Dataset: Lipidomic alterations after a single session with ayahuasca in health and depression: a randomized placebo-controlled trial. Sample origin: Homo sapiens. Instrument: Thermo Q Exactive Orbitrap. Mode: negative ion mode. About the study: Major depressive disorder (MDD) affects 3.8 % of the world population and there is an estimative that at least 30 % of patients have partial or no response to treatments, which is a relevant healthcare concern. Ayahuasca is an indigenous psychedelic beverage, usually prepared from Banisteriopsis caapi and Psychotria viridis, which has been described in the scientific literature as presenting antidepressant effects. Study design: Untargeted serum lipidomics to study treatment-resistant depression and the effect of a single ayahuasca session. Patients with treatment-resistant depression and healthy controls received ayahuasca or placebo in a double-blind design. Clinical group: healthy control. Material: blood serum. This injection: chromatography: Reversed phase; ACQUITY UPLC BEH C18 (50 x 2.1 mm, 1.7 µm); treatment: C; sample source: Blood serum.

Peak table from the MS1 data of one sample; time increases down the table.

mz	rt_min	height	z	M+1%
375.203	8.42	1.3e5	-	-
301.166	8.42	1.3e5	-	-
256.946	8.42	1.1e5	-	-
389.289	8.44	2.3e5	-	-
267.233	8.44	2.0e5	-	-
470.308	8.44	1.6e5	-	-
298.156	8.44	1.5e5	-	-
378.059	8.44	1.4e5	-	-
141.092	8.44	1.4e5	-	-
217.088	8.44	1.3e5	-	-
389.182	8.44	1.2e5	-	-
197.963	8.44	1.1e5	-	-
141.011	8.45	3.2e5	-	-
417.341	8.45	3.1e5	-	-
503.213	8.45	2.6e5	-	-
412.896	8.45	2.2e5	-	-
479.224	8.45	1.9e5	-	-
694.248	8.45	1.1e5	-	-
141.012	8.46	2.6e5	-	-
625.235	8.46	2.0e5	-	-
506.243	8.46	1.8e5	-	-
371.170	8.46	1.7e5	-	-
479.306	8.46	1.4e5	-	-
280.974	8.46	1.4e5	-	-
157.051	8.46	1.1e5	-	-
312.299	8.47	1.8e5	-	-
448.997	8.47	1.8e5	-	-
285.207	8.47	1.7e5	-	-
343.176	8.47	1.6e5	-	-
194.989	8.47	1.4e5	-	-
224.993	8.47	1.2e5	-	-
465.400	8.47	1.2e5	-	-
178.095	8.47	1.2e5	-	-
474.852	8.47	1.0e5	-	-
463.293	8.48	3.5e5	-	-
492.246	8.48	3.0e5	-	-
377.003	8.48	2.2e5	-	-
408.286	8.48	2.0e5	-	-
415.233	8.48	2.0e5	-	-
445.243	8.48	1.7e5	-	-
593.515	8.48	1.6e5	-	-
529.269	8.48	1.5e5	-	-
259.119	8.48	1.5e5	-	-
243.160	8.48	1.4e5	-	-
331.176	8.48	1.4e5	-	-
449.099	8.48	1.3e5	-	-
846.620	8.48	1.2e5	-	-
276.943	8.48	1.2e5	-	-
242.176	8.50	2.7e5	-	-
187.098	8.50	2.3e5	-	-
299.150	8.50	1.8e5	-	-
543.320	8.50	1.8e5	-	-
274.962	8.50	1.8e5	-	-
475.254	8.50	1.6e5	-	-
173.118	8.50	1.6e5	-	-
376.296	8.50	1.5e5	-	-
329.160	8.50	1.5e5	-	-
487.210	8.50	1.4e5	-	-
396.983	8.50	1.4e5	-	-
255.949	8.50	1.3e5	-	-
204.026	8.50	1.2e5	-	-
275.150	8.50	9.7e4	-	-
401.218	8.51	2.0e5	-	-
641.261	8.51	1.9e5	-	-
681.578	8.51	1.5e5	-	-
186.113	8.51	1.4e5	-	-
241.181	8.51	1.3e5	-	-
149.061	8.51	1.2e5	-	-
241.144	8.52	1.7e5	-	-
269.176	8.52	1.6e5	-	-
291.008	8.52	1.4e5	-	-
293.891	8.52	1.2e5	-	-
271.228	8.52	1.2e5	-	-
319.034	8.53	2.5e5	-	-
717.462	8.53	2.0e5	-	-
447.335	8.53	1.7e5	-	-
330.893	8.55	1.8e5	-	-
159.975	8.55	1.1e5	-	-
367.261	8.55	9.3e4	-	-
487.290	8.56	3.5e5	-	-
202.030	8.56	2.2e5	-	-
387.203	8.56	1.8e5	-	-
216.918	8.56	1.6e5	-	-
112.982	8.56	1.5e5	-	-
315.181	8.56	1.4e5	-	-
141.092	8.56	1.4e5	-	-
209.004	8.56	1.3e5	-	-
625.235	8.56	1.3e5	-	-
217.014	8.57	3.4e5	-	-
407.265	8.57	3.4e5	-	-
495.345	8.57	2.4e5	-	-
621.298	8.57	2.1e5	-	-
466.042	8.57	2.1e5	-	-
621.262	8.57	2.0e5	-	-
731.477	8.57	1.7e5	-	-
301.078	8.57	1.5e5	-	-
327.254	8.57	1.4e5	-	-
257.240	8.57	1.3e5	-	-
196.994	8.57	1.2e5	-	-
460.330	8.58	2.9e5	-	-
407.186	8.58	2.0e5	-	-
387.329	8.58	2.0e5	-	-
259.119	8.58	1.6e5	-	-
341.196	8.58	1.2e5	-	-
223.028	8.58	1.1e5	-	-
497.316	8.59	3.5e5	-	-
423.384	8.59	3.1e5	-	-
345.155	8.59	1.7e5	-	-
391.305	8.61	3.3e5	-	-
640.265	8.61	1.9e5	-	-
605.250	8.61	1.8e5	-	-
794.570	8.61	1.7e5	-	-
366.269	8.61	1.5e5	-	-
183.033	8.61	1.3e5	-	-
148.970	8.62	2.1e5	-	-
330.893	8.62	1.7e5	-	-
203.029	8.62	1.7e5	-	-
485.213	8.62	1.4e5	-	-
141.024	8.62	1.3e5	-	-
216.004	8.62	1.2e5	-	-
131.071	8.62	9.7e4	-	-
509.353	8.63	4.0e5	-	-
647.511	8.63	2.9e5	-	-
548.314	8.63	2.9e5	-	-
466.354	8.63	2.8e5	-	-
466.265	8.63	2.3e5	-	-
625.286	8.63	2.3e5	-	-
433.316	8.63	2.0e5	-	-
487.209	8.63	2.0e5	-	-
446.261	8.63	2.0e5	-	-
633.494	8.63	1.9e5	-	-
225.113	8.63	1.3e5	-	-
253.144	8.63	1.2e5	-	-
178.095	8.63	1.1e5	-	-
336.910	8.64	2.3e5	-	-
227.165	8.64	2.1e5	-	-
359.171	8.64	2.0e5	-	-
360.017	8.64	1.8e5	-	-
351.220	8.64	1.5e5	-	-
248.080	8.64	1.4e5	-	-
303.145	8.64	1.1e5	-	-
445.268	8.67	2.5e5	-	-
270.252	8.67	2.3e5	-	-
529.269	8.67	1.8e5	-	-
289.129	8.67	1.7e5	-	-
470.309	8.67	1.6e5	-	-
300.080	8.67	1.5e5	-	-
141.054	8.67	1.3e5	-	-
317.160	8.68	2.1e5	-	-
431.228	8.68	1.9e5	-	-
691.338	8.68	1.4e5	-	-
299.186	8.68	1.3e5	-	-
840.576	8.69	2.9e5	-	-
156.998	8.69	2.1e5	-	-
685.599	8.69	2.1e5	-	-
765.286	8.69	2.0e5	-	-
283.192	8.69	2.0e5	-	-
699.470	8.69	1.8e5	-	-
567.224	8.69	1.5e5	-	-
327.254	8.69	1.3e5	-	-
200.945	8.69	1.0e5	-	-
224.023	8.70	2.3e5	-	-
592.321	8.70	2.0e5	-	-
301.078	8.70	2.0e5	-	-
389.182	8.70	1.1e5	-	-
325.311	8.71	3.6e5	-	-
515.281	8.71	3.2e5	-	-
637.306	8.71	2.2e5	-	-
717.462	8.71	2.2e5	-	-
357.192	8.71	1.9e5	-	-
256.946	8.71	1.7e5	-	-
209.004	8.71	1.6e5	-	-
359.208	8.71	1.6e5	-	-
297.280	8.73	3.4e5	-	-
694.248	8.73	2.4e5	-	-
199.046	8.73	1.6e5	-	-
217.013	8.74	3.3e5	-	-
544.231	8.74	3.1e5	-	-
793.568	8.74	2.6e5	-	-
285.271	8.74	2.5e5	-	-
693.301	8.74	2.3e5	-	-
196.994	8.74	2.0e5	-	-
329.161	8.74	2.0e5	-	-
168.020	8.74	1.9e5	-	-
801.264	8.74	1.6e5	-	-
203.029	8.74	1.6e5	-	-
371.170	8.74	1.4e5	-	-
116.080	8.74	1.2e5	-	-
465.361	8.75	4.0e5	-	-
144.111	8.75	2.7e5	-	-
689.363	8.75	2.4e5	-	-
377.003	8.75	2.4e5	-	-
663.529	8.75	2.3e5	-	-
234.158	8.75	2.2e5	-	-
411.348	8.75	2.1e5	-	-
125.097	8.75	1.8e5	-	-
853.536	8.75	1.8e5	-	-
217.089	8.75	1.8e5	-	-
393.171	8.75	1.7e5	-	-
403.196	8.75	1.6e5	-	-
